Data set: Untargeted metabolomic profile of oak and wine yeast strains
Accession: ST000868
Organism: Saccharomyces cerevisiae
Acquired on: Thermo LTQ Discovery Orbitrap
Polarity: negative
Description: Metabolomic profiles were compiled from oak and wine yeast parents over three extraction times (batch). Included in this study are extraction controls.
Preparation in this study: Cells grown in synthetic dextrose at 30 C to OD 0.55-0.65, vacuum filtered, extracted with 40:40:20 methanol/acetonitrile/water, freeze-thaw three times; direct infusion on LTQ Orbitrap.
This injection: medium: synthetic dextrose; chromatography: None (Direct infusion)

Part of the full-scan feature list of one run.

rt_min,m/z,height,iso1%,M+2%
0.56,419.545,3.5e4,-,-
0.57,655.771,3.6e5,14,-
0.57,655.419,1.4e5,-,-
0.57,163.926,9.2e4,-,-
0.57,163.922,8.4e4,-,-
0.57,72.867,7.4e4,-,-
0.57,72.852,6.8e4,-,-
0.57,163.861,3.2e4,-,-
0.58,337.205,3.7e4,-,-
0.59,164.037,6.9e4,-,-
0.59,571.055,2.8e4,-,-
0.59,656.167,3.8e5,-,-
0.59,656.065,3.6e5,-,-
0.59,656.114,3.1e5,80,-
0.59,656.363,1.5e5,-,-
0.59,164.027,6.8e4,-,-
0.59,72.905,6.4e4,-,-
0.59,94.981,3.6e4,-,-
0.60,656.334,4.3e5,-,-
0.60,656.261,2.4e5,-,-
0.60,656.586,1.7e5,-,-
0.60,164.050,8.3e4,-,-
0.60,72.920,7.0e4,-,-
0.60,72.923,5.9e4,-,-
0.60,72.927,5.5e4,-,-
0.60,72.936,5.3e4,-,-
0.60,326.558,5.1e4,-,-
0.60,656.804,4.1e4,-,-
0.60,485.871,3.6e4,-,-
0.60,72.949,3.6e4,-,-
0.61,656.277,5.0e5,-,-
0.61,656.208,3.1e5,-,-
0.61,326.606,2.2e5,-,-
0.61,656.626,1.2e5,-,-
0.61,164.072,8.9e4,-,-
0.61,164.078,7.7e4,-,-
0.61,72.922,6.9e4,-,-
0.61,72.928,5.9e4,-,-
0.61,72.941,5.5e4,-,-
0.61,72.925,4.9e4,-,-
0.61,72.945,3.0e4,-,-
0.61,72.940,2.9e4,-,-
0.61,81.650,2.1e4,-,-
0.63,655.699,2.3e5,-,-
0.64,656.240,4.2e5,-,-
0.64,164.040,1.1e5,-,-
0.64,326.579,9.5e4,-,-
0.64,164.034,9.3e4,-,-
0.64,164.125,6.1e4,-,-
0.64,164.095,5.4e4,-,-
0.64,143.108,5.1e4,-,-
0.64,72.934,3.2e4,-,-
0.64,99.043,3.6e4,-,-
0.64,115.077,3.4e4,-,-
0.65,655.947,3.7e5,-,-
0.65,326.616,1.4e5,-,-
0.65,72.869,7.5e4,-,-
0.66,655.648,3.9e5,-,-
0.66,655.492,2.1e5,-,-
0.66,163.932,9.2e4,-,-
0.66,163.912,6.7e4,-,-
0.66,72.853,6.1e4,-,-
0.66,72.848,6.0e4,-,-
0.66,163.871,6.0e4,-,-
0.66,163.903,5.3e4,-,-
0.66,163.898,4.3e4,-,-
0.66,171.139,2.9e4,-,-
0.67,655.535,1.9e5,-,-
0.67,655.572,1.7e5,-,-
0.67,163.954,1.4e5,-,-
0.67,163.885,4.0e4,-,-
0.67,163.866,3.7e4,-,-
0.67,72.834,3.3e4,-,-
0.68,163.964,1.1e5,-,-
0.68,655.811,5.4e5,-,-
0.68,163.940,1.1e5,-,-
0.68,236.056,3.6e4,-,-
0.69,163.956,9.7e4,-,-
0.69,72.866,6.7e4,-,-
0.70,655.890,4.4e5,-,-
0.70,655.408,7.0e4,-,-
0.72,656.666,5.0e4,-,-
0.72,655.519,1.2e5,-,-
0.72,72.863,9.2e4,-,-
